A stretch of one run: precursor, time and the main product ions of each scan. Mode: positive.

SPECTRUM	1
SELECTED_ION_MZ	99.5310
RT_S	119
ProductMz, norm. int.
75.0615, 41.89
87.9127, 13.51
88.0219, 100.00
96.0159, 12.84
97.0267, 71.63

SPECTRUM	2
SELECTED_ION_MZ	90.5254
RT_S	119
ProductMz, norm. int.
77.9956, 35.45
79.0168, 33.33
87.9388, 24.34
88.0219, 100.00
88.0395, 43.92
88.0731, 14.82

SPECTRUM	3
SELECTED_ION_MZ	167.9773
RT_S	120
ProductMz, norm. int.
84.9627, 35.40
112.0275, 19.67
125.9872, 21.35
139.9812, 73.05
140.9810, 26.68
143.9979, 29.22
144.9605, 20.79
148.0649, 19.38
149.9701, 39.60
167.9774, 100.00

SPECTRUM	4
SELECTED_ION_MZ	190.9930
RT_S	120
ProductMz, norm. int.
76.0969, 12.07
98.9544, 16.80
116.9681, 12.65
123.9671, 11.70
130.0869, 22.45
139.9822, 17.92
149.9658, 27.54
163.9707, 13.02
167.9772, 100.00
168.9757, 12.26

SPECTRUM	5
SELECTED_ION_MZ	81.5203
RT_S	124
ProductMz, norm. int.
77.0415, 4.76
79.0173, 100.00

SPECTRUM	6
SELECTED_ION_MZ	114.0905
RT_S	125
ProductMz, norm. int.
97.0943, 7.62
102.0156, 14.78
114.0907, 100.00

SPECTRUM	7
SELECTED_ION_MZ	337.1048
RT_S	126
ProductMz, norm. int.
113.1350, 59.03
172.0909, 48.56
218.0332, 40.94
224.9003, 65.72
239.2520, 40.94
267.9804, 45.70
284.7289, 40.94
310.9156, 54.30
331.2144, 68.55
337.1093, 100.00

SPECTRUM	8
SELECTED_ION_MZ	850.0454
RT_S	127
ProductMz, norm. int.
227.9187, 25.78
250.0705, 26.25
614.7674, 25.34
621.5643, 26.25
650.8132, 25.34
674.2350, 27.15
752.5211, 24.89
808.0010, 100.00
808.9785, 50.24
850.0383, 34.40

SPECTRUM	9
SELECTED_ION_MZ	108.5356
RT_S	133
ProductMz, norm. int.
81.9388, 100.00
88.0265, 85.35
95.0171, 82.91
95.9458, 6.10
97.9877, 47.56
98.0113, 92.68

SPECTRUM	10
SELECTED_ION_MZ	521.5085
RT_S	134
ProductMz, norm. int.
318.8393, 40.99
448.2136, 36.06
449.2497, 36.06
470.4030, 45.09
473.8331, 40.16
480.1727, 39.36
482.0785, 42.63
498.4936, 54.10
507.4974, 100.00
507.9917, 46.73

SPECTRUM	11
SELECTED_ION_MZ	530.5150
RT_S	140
ProductMz, norm. int.
168.9470, 57.71
288.9447, 50.98
295.7536, 44.24
389.9568, 100.00
397.1628, 49.05
438.8930, 68.26
439.9307, 50.98
452.9403, 46.14
461.1991, 49.05
472.0301, 45.19

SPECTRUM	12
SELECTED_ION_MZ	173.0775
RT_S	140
ProductMz, norm. int.
109.0986, 50.24
114.0886, 28.56
123.1159, 25.93
132.0007, 42.85
133.9234, 26.98
150.0161, 38.62
159.0989, 25.93
160.0508, 25.39
169.0141, 23.80
173.0778, 100.00

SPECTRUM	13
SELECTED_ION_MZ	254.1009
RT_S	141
ProductMz, norm. int.
101.0599, 48.24
127.1502, 51.76
151.0970, 50.00
172.0954, 46.48
173.0468, 46.48
195.0797, 48.24
196.9726, 50.00
236.1590, 48.24
248.0090, 54.39
254.1048, 100.00

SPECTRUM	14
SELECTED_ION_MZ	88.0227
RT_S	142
ProductMz, norm. int.
78.0027, 100.00
86.0050, 93.99
88.0191, 71.65

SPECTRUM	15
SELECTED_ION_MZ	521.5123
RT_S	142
ProductMz, norm. int.
125.0317, 41.14
198.9197, 42.75
343.8057, 45.97
383.2333, 45.17
422.0393, 40.33
442.9888, 41.94
498.9828, 45.97
500.4762, 41.94
507.5031, 100.00
507.7927, 50.83

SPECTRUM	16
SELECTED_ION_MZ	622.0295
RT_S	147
ProductMz, norm. int.
179.0533, 25.61
193.0026, 30.54
263.9533, 31.52
281.1137, 25.12
317.1975, 28.56
351.9708, 27.59
363.7728, 27.10
475.9921, 31.03
493.8835, 28.08
622.0262, 100.00

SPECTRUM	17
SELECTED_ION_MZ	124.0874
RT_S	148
ProductMz, norm. int.
90.0243, 78.37
91.0250, 55.42
100.0293, 29.74
106.9928, 94.58
109.0406, 98.63
113.0610, 25.68
124.0873, 100.00

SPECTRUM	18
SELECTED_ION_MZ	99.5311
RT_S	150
ProductMz, norm. int.
77.9956, 43.22
79.0173, 41.54
87.0035, 44.93
87.9015, 36.45
88.0220, 77.13
96.0022, 56.80
97.0277, 100.00
97.0825, 8.48
97.9916, 38.15

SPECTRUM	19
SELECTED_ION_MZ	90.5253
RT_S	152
ProductMz, norm. int.
79.0166, 70.41
79.5219, 19.38
80.4483, 4.76
82.5158, 18.03
85.5208, 20.07
88.0232, 100.00
88.1628, 7.48
88.5235, 17.35
90.5268, 14.97

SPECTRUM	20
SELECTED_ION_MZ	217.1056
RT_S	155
ProductMz, norm. int.
77.0398, 27.42
144.0952, 23.35
158.0824, 23.35
172.0936, 21.83
174.9535, 27.93
176.9340, 24.88
194.9428, 79.20
201.1128, 23.35
207.1346, 28.42
217.1060, 100.00

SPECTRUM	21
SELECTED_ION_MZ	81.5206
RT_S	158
ProductMz, norm. int.
79.0179, 100.00

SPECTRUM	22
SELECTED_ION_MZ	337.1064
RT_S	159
ProductMz, norm. int.
189.1284, 28.49
196.0146, 26.10
216.9871, 27.05
226.9121, 26.10
237.1661, 26.56
298.0566, 27.54
302.8468, 35.74
306.9677, 34.79
323.0646, 38.16
337.1064, 100.00

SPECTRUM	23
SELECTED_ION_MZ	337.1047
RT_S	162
ProductMz, norm. int.
115.0464, 22.67
194.9357, 21.46
227.9641, 22.27
246.1375, 27.54
257.9958, 21.06
294.1150, 20.24
301.0877, 18.63
305.8778, 22.27
335.1623, 19.43
337.1081, 100.00

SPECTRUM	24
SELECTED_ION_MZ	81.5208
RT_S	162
ProductMz, norm. int.
79.0179, 100.00

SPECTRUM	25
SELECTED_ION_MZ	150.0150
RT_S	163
ProductMz, norm. int.
76.0466, 6.41
89.0404, 21.79
104.0134, 74.37
104.1209, 23.08
105.0317, 46.17
113.9613, 100.00
122.0199, 62.83
132.0023, 56.42

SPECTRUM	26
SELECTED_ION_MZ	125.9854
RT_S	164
ProductMz, norm. int.
84.9589, 100.00
102.9717, 57.12
108.0463, 67.85
109.0447, 38.09

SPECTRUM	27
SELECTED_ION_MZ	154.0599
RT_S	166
ProductMz, norm. int.
109.0429, 72.61
109.1011, 69.87
113.9616, 54.79
115.1468, 6.85
119.0928, 100.00
127.0350, 50.68
130.9859, 75.34
136.0606, 69.87
141.0489, 68.51
154.0589, 87.70

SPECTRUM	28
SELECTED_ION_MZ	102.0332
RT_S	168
ProductMz, norm. int.
79.0168, 82.28
82.0162, 3.55
84.9588, 19.15
88.0224, 100.00
88.0807, 4.25
90.8696, 7.09
90.8923, 4.61
91.0042, 2.84
91.0270, 22.34
97.0267, 45.75

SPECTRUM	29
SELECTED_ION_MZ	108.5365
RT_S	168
ProductMz, norm. int.
77.9992, 46.14
79.0156, 21.79
88.0284, 70.51
89.9659, 64.11
96.0101, 66.65
97.0280, 100.00
98.0114, 97.41
106.0375, 97.41

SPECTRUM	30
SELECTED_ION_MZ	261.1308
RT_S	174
ProductMz, norm. int.
98.9761, 15.81
109.0279, 17.10
141.0564, 15.81
159.0035, 14.77
190.1159, 13.99
198.9782, 16.06
224.9805, 14.77
243.2198, 18.14
249.7873, 17.87
261.1303, 100.00

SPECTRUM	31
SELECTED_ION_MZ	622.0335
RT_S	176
ProductMz, norm. int.
254.0962, 26.76
268.1069, 31.81
330.0292, 28.27
354.1258, 34.35
417.0739, 35.86
457.9844, 50.49
465.7737, 28.78
548.0987, 31.32
551.8147, 36.87
622.0308, 100.00

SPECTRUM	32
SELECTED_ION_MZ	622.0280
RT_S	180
ProductMz, norm. int.
248.9065, 26.49
292.9237, 26.93
325.1230, 26.49
394.4786, 27.39
458.1872, 33.79
486.0918, 28.76
531.8906, 28.76
590.5334, 26.03
597.0836, 26.03
622.0296, 100.00

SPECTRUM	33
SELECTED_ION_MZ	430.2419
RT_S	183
ProductMz, norm. int.
103.0367, 61.39
130.0956, 100.00
159.0619, 54.55
186.1127, 82.97
212.0863, 60.24
269.1204, 61.39
341.8852, 57.99
374.0966, 61.39
403.2857, 64.79
403.6850, 63.64

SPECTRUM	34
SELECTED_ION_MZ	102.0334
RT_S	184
ProductMz, norm. int.
79.0168, 100.00
82.0198, 12.05
82.9826, 16.71
84.9582, 20.00
85.1078, 9.31
88.0232, 82.18
89.0276, 17.26
91.0303, 39.99
97.0287, 40.55
100.0319, 24.66

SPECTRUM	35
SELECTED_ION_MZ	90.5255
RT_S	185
ProductMz, norm. int.
77.0155, 50.78
79.0151, 100.00
79.0563, 15.08
79.0775, 42.85
80.0120, 10.31
88.0244, 87.30

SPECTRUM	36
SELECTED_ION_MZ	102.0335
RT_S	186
ProductMz, norm. int.
79.0157, 100.00
84.9600, 91.99
88.0247, 83.98
97.0259, 56.01

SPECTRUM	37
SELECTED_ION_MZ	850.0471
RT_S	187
ProductMz, norm. int.
117.0877, 39.70
185.1517, 50.39
245.9410, 61.82
478.9411, 50.39
482.3890, 41.21
654.9799, 39.70
681.9188, 38.16
808.0024, 100.00
808.9812, 38.94
809.0177, 71.78

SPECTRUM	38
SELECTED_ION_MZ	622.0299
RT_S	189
ProductMz, norm. int.
255.9626, 27.27
268.1144, 30.44
268.1372, 28.17
312.8825, 27.27
332.0091, 32.28
379.9210, 27.27
485.2318, 27.73
533.9088, 28.17
540.0084, 37.72
622.0298, 100.00

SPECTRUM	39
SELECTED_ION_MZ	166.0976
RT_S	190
ProductMz, norm. int.
84.9582, 59.23
125.9882, 100.00
131.0790, 56.30
133.0617, 54.35
138.9935, 85.45
141.9792, 50.49
143.9999, 51.46
148.9737, 57.28
150.0653, 54.35
154.9908, 58.25

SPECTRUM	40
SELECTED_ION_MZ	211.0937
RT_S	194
ProductMz, norm. int.
84.9574, 100.00
100.9903, 67.48
130.0841, 95.17
140.9838, 68.65
162.0041, 63.87
170.9640, 65.04
183.0102, 77.10
187.0751, 78.32
206.0007, 79.54
211.0898, 75.93

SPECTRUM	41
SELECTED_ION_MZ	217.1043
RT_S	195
ProductMz, norm. int.
98.9724, 33.15
113.9657, 38.43
134.0112, 31.57
140.9978, 36.30
159.9933, 35.79
160.9882, 30.52
169.0506, 32.10
186.1297, 35.79
215.0261, 42.11
217.1070, 100.00

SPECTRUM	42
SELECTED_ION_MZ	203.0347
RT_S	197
ProductMz, norm. int.
86.0661, 53.66
97.9939, 33.76
140.9980, 33.11
142.9785, 32.45
159.9709, 37.08
159.9885, 30.47
162.0077, 50.98
163.0019, 100.00
180.0236, 35.11
180.9825, 43.04

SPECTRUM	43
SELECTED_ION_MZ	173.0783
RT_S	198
ProductMz, norm. int.
98.9747, 17.94
114.0959, 26.71
118.0020, 20.23
122.0182, 26.71
136.9272, 22.90
144.0123, 26.71
149.1368, 20.23
150.0147, 44.26
169.0459, 20.61
173.0821, 100.00

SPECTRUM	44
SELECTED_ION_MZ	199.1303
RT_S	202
ProductMz, norm. int.
106.0634, 6.70
107.0526, 7.48
126.0209, 7.34
131.9592, 6.83
133.0738, 7.60
149.9850, 6.57
156.1380, 16.11
159.9757, 7.09
183.1483, 11.85
199.1323, 100.00

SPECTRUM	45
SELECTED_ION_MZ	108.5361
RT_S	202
ProductMz, norm. int.
87.0055, 14.54
97.5181, 21.80
98.5112, 100.00
98.5910, 2.77
106.9395, 1.73

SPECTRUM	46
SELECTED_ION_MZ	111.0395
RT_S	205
ProductMz, norm. int.
79.0175, 36.99
88.0229, 4.62
97.0299, 49.12
97.9721, 2.89
98.0292, 33.52
99.0133, 100.00
99.9440, 19.08
100.0116, 36.43

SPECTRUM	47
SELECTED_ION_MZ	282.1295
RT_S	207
ProductMz, norm. int.
186.1117, 83.74
187.1184, 72.66
201.9740, 47.85
209.1025, 58.98
224.9484, 48.71
227.0346, 49.56
241.0703, 47.00
243.0345, 51.27
261.0580, 47.00
282.1261, 100.00

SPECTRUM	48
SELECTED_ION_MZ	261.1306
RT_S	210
ProductMz, norm. int.
90.9777, 11.48
147.1352, 8.87
162.0062, 16.70
178.9952, 15.31
204.0007, 10.78
219.9372, 8.87
221.0354, 9.22
245.1343, 10.61
259.1214, 9.74
261.1286, 100.00

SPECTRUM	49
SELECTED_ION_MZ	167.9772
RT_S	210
ProductMz, norm. int.
84.9614, 100.00
124.0445, 26.22
125.9872, 28.64
139.0522, 30.64
139.9860, 29.03
144.0168, 22.18
145.0589, 22.58
149.9412, 25.00
161.8648, 24.19
167.9776, 62.11

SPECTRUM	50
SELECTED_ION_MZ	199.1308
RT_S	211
ProductMz, norm. int.
111.0848, 40.80
114.9804, 37.50
115.9567, 42.77
115.9803, 46.04
129.0534, 47.36
155.1196, 40.80
159.0692, 36.18
178.1052, 38.16
184.1279, 40.80
199.1327, 100.00

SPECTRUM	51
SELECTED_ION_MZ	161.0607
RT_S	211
ProductMz, norm. int.
97.9702, 70.85
115.9653, 59.23
118.9452, 63.09
125.0986, 50.49
138.9879, 51.46
141.9579, 64.06
145.0757, 50.49
154.0838, 79.59
154.9859, 62.16
161.0579, 100.00

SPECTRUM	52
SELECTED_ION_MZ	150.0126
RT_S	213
ProductMz, norm. int.
88.0491, 41.28
99.0042, 47.70
110.0084, 44.04
115.9590, 61.48
116.0018, 55.96
128.0152, 100.00
131.9273, 41.28
132.0057, 59.62
139.0007, 41.28
140.0669, 45.87

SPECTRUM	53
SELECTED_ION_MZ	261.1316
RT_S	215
ProductMz, norm. int.
101.9998, 17.50
144.9896, 19.29
148.8817, 19.89
182.0271, 17.81
214.0245, 16.61
217.1569, 15.72
218.9212, 19.29
220.0523, 18.10
259.1183, 19.89
261.1320, 100.00

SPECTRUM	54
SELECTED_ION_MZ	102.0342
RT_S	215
ProductMz, norm. int.
79.0158, 56.15
81.9156, 12.87
82.0200, 34.50
84.9612, 26.90
85.0454, 25.15
88.0224, 100.00
89.0219, 5.26
97.0271, 95.90
97.0965, 8.77

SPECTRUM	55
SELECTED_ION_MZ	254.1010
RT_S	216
ProductMz, norm. int.
172.0976, 76.37
175.1137, 73.93
177.0296, 38.18
186.1109, 36.96
196.9983, 35.16
212.0223, 36.35
213.0088, 42.43
217.9662, 30.91
235.1430, 36.35
254.1040, 100.00

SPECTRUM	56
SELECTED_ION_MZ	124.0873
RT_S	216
ProductMz, norm. int.
84.0472, 20.08
100.0375, 23.85
109.0304, 25.95
124.0891, 100.00

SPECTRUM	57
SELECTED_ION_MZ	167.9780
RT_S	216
ProductMz, norm. int.
82.0236, 45.58
125.9876, 36.77
127.0296, 49.27
139.9822, 31.62
144.0031, 32.35
144.9632, 30.15
149.9584, 36.77
162.0073, 51.46
166.0116, 49.27
167.9771, 100.00

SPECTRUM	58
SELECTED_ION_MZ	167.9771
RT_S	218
ProductMz, norm. int.
84.9606, 48.00
90.0642, 46.41
118.9627, 62.40
144.0034, 91.99
144.9633, 49.61
149.9640, 62.40
150.9484, 52.78
151.0982, 55.18
165.0499, 63.18
167.9771, 100.00

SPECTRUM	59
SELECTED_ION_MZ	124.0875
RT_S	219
ProductMz, norm. int.
76.9196, 3.55
91.0287, 44.68
93.0259, 63.13
93.0738, 6.38
112.0256, 39.72
112.0446, 52.49
124.0856, 100.00

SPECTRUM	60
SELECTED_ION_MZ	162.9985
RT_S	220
ProductMz, norm. int.
103.0527, 34.23
110.0396, 29.88
113.9381, 34.79
137.0549, 35.33
139.9848, 100.00
142.8168, 34.23
145.1062, 30.98
149.0652, 28.27
160.0814, 55.42
162.9983, 52.73

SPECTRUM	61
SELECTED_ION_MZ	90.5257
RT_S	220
ProductMz, norm. int.
77.9975, 17.04
78.6221, 1.61
79.0175, 22.51
88.0230, 100.00
88.5235, 14.15
90.5250, 18.01

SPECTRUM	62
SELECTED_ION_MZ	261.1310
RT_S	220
ProductMz, norm. int.
101.9475, 22.96
158.0153, 32.64
197.0121, 23.47
201.0201, 31.64
204.0220, 28.05
219.9696, 25.51
232.1316, 23.97
254.0386, 28.56
256.9560, 38.26
261.1287, 100.00

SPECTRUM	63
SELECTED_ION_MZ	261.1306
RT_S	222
ProductMz, norm. int.
101.0943, 17.92
143.9955, 30.93
152.9877, 21.17
176.9504, 18.24
186.1151, 20.52
219.1038, 17.92
220.0347, 20.19
230.9430, 18.57
252.9532, 19.87
261.1298, 100.00

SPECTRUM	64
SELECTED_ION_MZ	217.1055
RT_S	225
ProductMz, norm. int.
140.9013, 16.04
152.9337, 11.66
158.0856, 13.71
182.1266, 12.83
184.1040, 10.50
187.0209, 14.87
197.0098, 14.28
197.0544, 11.66
198.9568, 19.24
217.1046, 100.00

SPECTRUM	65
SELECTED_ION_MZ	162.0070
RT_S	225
ProductMz, norm. int.
84.9740, 58.42
118.0387, 54.45
119.0474, 54.45
121.9698, 57.42
128.0514, 60.38
132.9709, 62.39
137.9831, 54.45
139.9820, 100.00
151.0659, 53.44
160.0641, 54.45

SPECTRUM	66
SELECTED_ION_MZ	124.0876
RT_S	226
ProductMz, norm. int.
100.0316, 28.27
110.0355, 30.98
124.0877, 100.00

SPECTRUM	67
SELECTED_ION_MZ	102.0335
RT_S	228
ProductMz, norm. int.
79.0184, 25.10
79.9196, 1.92
84.9592, 10.24
88.0229, 100.00
96.9183, 7.04
97.0279, 17.80
100.0315, 9.99

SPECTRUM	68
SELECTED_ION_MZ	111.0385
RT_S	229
ProductMz, norm. int.
82.0181, 63.38
87.0037, 52.69
88.0220, 49.10
97.0247, 44.65
98.0253, 12.50
98.1159, 20.53
99.0136, 100.00
99.8626, 7.14
100.0329, 18.75
108.0072, 41.06

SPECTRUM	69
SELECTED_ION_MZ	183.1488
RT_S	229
ProductMz, norm. int.
82.9408, 40.67
113.9615, 49.15
127.9814, 39.82
141.9633, 60.16
144.0006, 100.00
156.1356, 71.19
159.9723, 55.91
162.0040, 50.00
180.0128, 41.53
183.1473, 50.00

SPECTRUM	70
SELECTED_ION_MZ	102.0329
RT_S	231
ProductMz, norm. int.
79.0195, 53.08
79.0459, 2.13
87.9541, 11.94
87.9709, 7.89
88.0232, 100.00
91.0291, 11.09
91.8867, 2.77
97.0296, 64.16
99.9919, 2.35
100.0303, 26.00

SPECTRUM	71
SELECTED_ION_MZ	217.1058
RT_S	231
ProductMz, norm. int.
129.9779, 23.18
158.0822, 23.63
159.9713, 23.18
189.0223, 19.09
190.9955, 20.46
194.9424, 21.81
204.0314, 34.55
207.0356, 26.37
208.0525, 22.73
217.1066, 100.00

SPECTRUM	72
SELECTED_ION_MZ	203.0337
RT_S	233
ProductMz, norm. int.
85.1023, 51.90
87.0465, 57.28
130.0796, 41.99
130.8358, 39.70
143.9971, 100.00
162.0082, 72.51
163.0043, 45.80
163.9968, 50.39
180.0188, 82.42
181.0218, 35.11

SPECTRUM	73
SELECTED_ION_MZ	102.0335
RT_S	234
ProductMz, norm. int.
79.0168, 68.26
81.0129, 4.74
82.0210, 7.21
88.0230, 100.00
89.0215, 8.35
91.0248, 9.17
97.0067, 5.36
97.0282, 49.49
100.0176, 8.66
100.0365, 10.83

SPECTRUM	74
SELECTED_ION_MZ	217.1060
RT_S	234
ProductMz, norm. int.
115.9867, 16.46
158.0753, 15.50
161.0564, 21.20
171.1589, 14.87
174.9960, 18.98
184.0957, 16.77
195.0192, 14.87
197.0987, 16.46
201.9487, 17.72
217.1035, 100.00

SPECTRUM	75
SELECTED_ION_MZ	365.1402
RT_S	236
ProductMz, norm. int.
166.0886, 64.31
267.9650, 48.97
297.0724, 48.97
306.9956, 53.08
321.1164, 60.21
324.2879, 48.97
324.9721, 60.21
329.9984, 54.10
343.0439, 64.31
365.1388, 100.00

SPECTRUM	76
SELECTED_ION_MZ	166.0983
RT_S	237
ProductMz, norm. int.
84.9605, 51.51
98.9724, 38.04
115.9717, 34.35
124.0875, 100.00
125.9858, 47.85
126.9488, 33.74
142.9838, 39.87
143.9930, 49.07
146.0279, 44.17
162.0059, 38.65

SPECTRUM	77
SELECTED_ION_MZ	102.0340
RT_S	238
ProductMz, norm. int.
79.0169, 100.00
84.9591, 74.61
88.0192, 81.98
97.0311, 90.19
100.0354, 46.73
102.0379, 36.06

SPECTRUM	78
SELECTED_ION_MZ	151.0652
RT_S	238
ProductMz, norm. int.
80.9894, 62.65
92.9605, 65.33
98.0152, 69.34
115.9993, 78.66
119.0274, 82.67
124.0885, 81.35
128.0148, 100.00
128.0486, 66.65
131.9292, 89.36
132.9542, 69.34

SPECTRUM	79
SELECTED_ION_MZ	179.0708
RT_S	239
ProductMz, norm. int.
101.9493, 39.99
138.1040, 41.53
139.0237, 35.38
148.0479, 50.00
148.1132, 34.62
161.0580, 93.07
162.0567, 34.62
162.9920, 36.16
164.9727, 42.31
179.0684, 100.00

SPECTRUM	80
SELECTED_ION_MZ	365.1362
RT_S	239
ProductMz, norm. int.
117.0939, 70.53
219.1413, 55.78
221.1532, 61.06
224.8972, 58.94
231.9646, 78.94
254.1008, 100.00
254.8531, 77.87
313.9236, 62.09
343.2010, 60.00
344.0819, 62.09

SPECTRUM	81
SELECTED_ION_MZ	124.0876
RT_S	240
ProductMz, norm. int.
82.0215, 36.77
83.0294, 23.23
83.9759, 30.32
91.0231, 39.36
110.0101, 43.24
124.0875, 100.00

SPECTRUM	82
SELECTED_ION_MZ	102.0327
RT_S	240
ProductMz, norm. int.
79.0174, 75.68
82.0197, 15.44
84.9572, 11.40
87.9630, 14.94
88.0237, 100.00
91.0022, 12.15
91.0212, 24.05
97.0285, 29.61
97.0943, 11.14
98.0330, 15.19

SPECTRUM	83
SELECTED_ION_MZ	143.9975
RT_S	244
ProductMz, norm. int.
84.9601, 68.32
104.0061, 70.73
121.9716, 78.04
122.0199, 54.89
125.9842, 93.94
126.9890, 69.53
127.0383, 58.55
127.9745, 61.01
133.0667, 100.00
140.0902, 54.89

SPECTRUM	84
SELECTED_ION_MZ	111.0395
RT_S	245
ProductMz, norm. int.
87.0016, 55.66
88.0232, 100.00
89.9413, 45.36
96.0117, 65.97
97.0268, 71.14
97.0766, 10.31
100.0312, 38.13

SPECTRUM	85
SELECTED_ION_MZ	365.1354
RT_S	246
ProductMz, norm. int.
180.9899, 36.43
251.1626, 35.01
259.0151, 44.29
280.9504, 35.01
319.1942, 35.72
321.1273, 43.58
324.9100, 35.01
344.1113, 35.72
349.0266, 42.85
365.1347, 100.00

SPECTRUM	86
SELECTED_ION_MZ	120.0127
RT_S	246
ProductMz, norm. int.
88.0227, 73.24
96.0100, 80.27
96.9943, 52.10
97.1158, 64.79
99.0217, 83.11
100.0233, 63.38
109.0239, 68.99
118.0209, 100.00
120.0103, 83.11

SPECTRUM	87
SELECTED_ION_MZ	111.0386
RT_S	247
ProductMz, norm. int.
79.0190, 26.64
87.0033, 24.58
88.0218, 28.27
96.0040, 7.38
97.0289, 100.00
98.9998, 19.68
99.0168, 32.37
100.1127, 4.92
106.0303, 11.88
109.0279, 20.50

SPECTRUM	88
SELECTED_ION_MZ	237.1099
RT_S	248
ProductMz, norm. int.
89.0627, 67.63
109.1108, 100.00
174.1256, 54.88
183.9976, 70.61
194.8933, 60.79
198.0507, 59.81
209.0441, 67.63
219.1172, 55.86
231.0927, 71.58
237.1107, 98.05

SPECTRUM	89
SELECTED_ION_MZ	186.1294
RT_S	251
ProductMz, norm. int.
75.0252, 31.37
100.0012, 25.49
109.1026, 30.40
117.0743, 31.37
127.0939, 28.44
145.1062, 28.93
163.1122, 100.00
164.1154, 27.93
181.1287, 50.49
182.1228, 27.93

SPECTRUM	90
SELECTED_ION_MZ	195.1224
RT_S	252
ProductMz, norm. int.
97.9895, 52.39
113.9673, 49.19
136.0728, 100.00
136.9216, 36.50
137.0776, 43.65
137.1590, 38.09
142.9730, 43.65
154.1029, 53.96
175.0688, 42.07
180.0786, 40.48

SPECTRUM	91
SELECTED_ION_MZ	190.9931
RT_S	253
ProductMz, norm. int.
87.0424, 44.60
119.0521, 32.81
130.0864, 27.17
131.9588, 27.17
134.0108, 28.71
154.9730, 29.22
167.9770, 100.00
168.9772, 37.43
168.9984, 29.22
172.0986, 26.66

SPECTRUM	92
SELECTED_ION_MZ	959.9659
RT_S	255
ProductMz, norm. int.
127.0741, 35.72
136.0718, 32.47
392.8124, 36.35
406.9215, 37.67
585.9260, 34.42
608.9448, 31.18
711.3447, 31.81
793.0244, 40.26
845.1736, 44.17
959.9580, 100.00

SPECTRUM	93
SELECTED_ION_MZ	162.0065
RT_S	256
ProductMz, norm. int.
97.9936, 36.44
110.0414, 37.21
116.9723, 37.98
135.0821, 100.00
137.0523, 46.49
138.9863, 36.44
139.9804, 79.83
140.0031, 38.76
143.9990, 40.30
149.0633, 47.27

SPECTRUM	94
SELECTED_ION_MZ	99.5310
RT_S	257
ProductMz, norm. int.
79.0156, 44.43
80.9949, 32.47
87.0017, 31.62
88.0238, 45.29
97.0277, 100.00
97.8697, 20.51

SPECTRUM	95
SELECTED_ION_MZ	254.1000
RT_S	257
ProductMz, norm. int.
89.0554, 34.33
117.0940, 38.45
131.0698, 27.81
163.0750, 31.37
172.0976, 100.00
175.1166, 32.54
182.1098, 31.96
186.1105, 29.59
193.1216, 27.81
254.0995, 98.24

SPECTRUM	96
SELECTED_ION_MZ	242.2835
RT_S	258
ProductMz, norm. int.
150.1721, 14.42
151.9070, 13.53
177.9747, 12.19
182.9450, 15.30
186.2198, 15.75
191.0547, 16.85
194.1173, 12.63
230.1602, 12.87
237.0305, 13.96
242.2847, 100.00

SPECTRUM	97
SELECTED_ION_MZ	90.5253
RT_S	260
ProductMz, norm. int.
79.0165, 71.58
81.5233, 37.28
88.0231, 100.00
90.5252, 31.96

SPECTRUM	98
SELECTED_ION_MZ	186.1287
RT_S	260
ProductMz, norm. int.
84.9600, 58.94
118.0703, 85.25
145.0582, 60.01
145.1045, 94.73
146.0296, 65.28
158.0209, 69.48
162.0083, 66.31
162.0538, 74.76
163.1141, 100.00
165.0489, 68.41

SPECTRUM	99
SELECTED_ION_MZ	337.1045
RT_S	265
ProductMz, norm. int.
153.0461, 20.32
193.0080, 17.88
205.0052, 24.39
221.0850, 26.83
224.1672, 17.48
228.9944, 20.73
284.9602, 27.64
308.0124, 26.83
316.0688, 23.17
337.1051, 100.00

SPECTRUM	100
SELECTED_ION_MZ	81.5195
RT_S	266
ProductMz, norm. int.
78.7471, 22.47
79.0185, 100.00
79.5218, 23.60

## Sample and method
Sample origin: Pan troglodytes
MS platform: maXis
Study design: Skin swabs from Hadza people and from chimpanzees, plus environmental items such as repellents, were profiled by untargeted LC-MS/MS. The design compares skin of different body sites and species against control blanks.
Preparation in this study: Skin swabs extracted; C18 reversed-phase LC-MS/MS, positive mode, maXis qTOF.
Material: skin swab
Method: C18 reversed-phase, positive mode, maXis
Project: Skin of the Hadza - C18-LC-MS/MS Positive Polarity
